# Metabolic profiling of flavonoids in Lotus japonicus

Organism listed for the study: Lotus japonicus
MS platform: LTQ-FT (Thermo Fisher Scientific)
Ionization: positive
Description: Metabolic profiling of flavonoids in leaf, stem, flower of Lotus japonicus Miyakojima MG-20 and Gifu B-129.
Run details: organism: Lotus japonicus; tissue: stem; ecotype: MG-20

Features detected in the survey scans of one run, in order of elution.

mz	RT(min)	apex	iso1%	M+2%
810.3775	45.86	4.9e3	-	-
1140.6145	45.86	4.8e3	-	-
563.3299	45.86	4.0e3	-	-
1231.5764	45.93	1.8e4	-	-
770.2878	45.93	9.9e3	-	-
897.2822	46.13	1.5e4	-	-
315.6496	46.13	1.3e4	-	-
420.5285	46.13	1.1e4	40	-
674.7991	46.13	1.0e4	-	-
477.2401	46.13	8.4e3	-	-
641.7853	46.13	7.2e3	-	-
305.1437	46.13	6.7e3	-	-
203.0952	46.13	6.2e3	-	-
374.5487	46.13	4.9e3	-	-
1262.0862	46.19	2.8e4	-	-
630.7836	46.19	2.6e4	119	-
294.2640	46.19	2.3e4	-	-
791.4220	46.19	2.1e4	-	-
642.2872	46.19	1.8e4	80	-
315.6488	46.19	1.7e4	-	-
420.5335	46.19	1.1e4	-	-
658.2566	46.19	1.1e4	-	-
224.1857	46.19	1.1e4	-	-
315.6463	46.19	1.1e4	-	-
550.2693	46.19	9.3e3	78	-
229.1419	46.19	4.5e3	-	-
378.0293	46.24	1.9e4	-	-
1283.5120	46.24	5.0e3	-	-
405.2079	46.30	1.8e4	-	-
280.9219	46.30	1.1e4	-	-
476.7418	46.30	6.7e3	-	-
811.8975	46.30	5.8e3	-	-
1124.8147	46.30	4.3e3	-	-
224.7347	46.36	6.1e3	-	-
551.3369	46.41	7.5e3	-	-
250.2094	46.47	8.3e3	-	-
252.2170	46.47	4.3e3	-	-
943.5280	46.53	1.2e4	-	-
771.4024	46.53	9.7e3	-	-
651.2889	46.60	1.2e4	-	-
1111.6740	46.60	7.6e3	-	-
551.8451	46.60	5.0e3	-	-
224.7384	46.60	3.5e3	-	-
1105.5808	46.66	2.3e4	69	-
673.2850	46.66	1.6e4	-	-
374.5575	46.72	2.8e4	-	-
1147.7586	46.72	1.9e4	40	-
1193.5612	46.72	1.7e4	61	-
1119.5610	46.72	9.3e3	-	-
224.1856	46.72	7.7e3	-	-
375.2341	46.72	6.1e3	-	-
1120.6862	46.72	4.2e3	-	-
270.3043	46.72	3.3e3	-	-
378.0304	46.78	2.5e4	-	-
1249.6234	46.78	1.7e4	-	-
561.8658	46.78	5.2e3	76	-
1146.7073	46.78	4.0e3	-	-
983.3568	46.85	1.3e4	-	-
570.3257	46.91	2.2e4	57	-
559.3700	46.91	5.3e3	84	-
270.3079	46.91	4.0e3	-	-
1237.5868	46.97	1.1e4	-	-
224.1856	46.97	7.2e3	-	-
1123.8100	46.97	5.0e3	-	-
1146.7553	47.03	2.6e4	-	-
1001.0743	47.10	1.5e4	-	-
827.4431	47.10	1.1e4	-	-
272.1913	47.10	1.1e4	-	-
207.1590	47.10	6.4e3	-	-
367.5728	47.10	3.5e3	-	-
563.1038	47.16	2.5e4	-	-
294.2638	47.16	2.3e4	-	-
1115.5290	47.16	1.1e4	-	-
405.7108	47.16	8.8e3	-	-
375.2257	47.16	7.3e3	-	-
1101.7594	47.16	6.6e3	-	-
270.1398	47.16	4.9e3	-	-
1024.3836	47.22	2.4e4	39	-
405.4592	47.22	1.8e4	-	-
1029.3389	47.22	1.6e4	-	-
818.4138	47.22	1.0e4	-	-
374.5501	47.22	4.3e3	-	-
272.1913	47.28	1.1e4	-	-
382.0296	47.28	5.3e3	-	-
405.2084	47.35	1.9e4	-	-
811.3967	47.35	1.1e4	-	-
367.2296	47.35	6.4e3	78	-
578.3122	47.41	6.1e3	-	-
305.1450	47.41	5.4e3	-	-
367.5704	47.41	4.2e3	-	-
377.0417	47.47	2.7e4	-	-
559.8642	47.47	8.2e3	-	-
609.2587	47.47	6.5e3	-	-
1123.7965	47.47	6.0e3	77	-
1123.5152	47.47	5.4e3	-	-
563.3365	47.47	4.8e3	-	-
559.8526	47.47	3.1e3	-	-
971.3555	47.53	2.5e4	-	-
294.2638	47.53	2.1e4	-	-
1006.3921	47.53	1.1e4	-	-
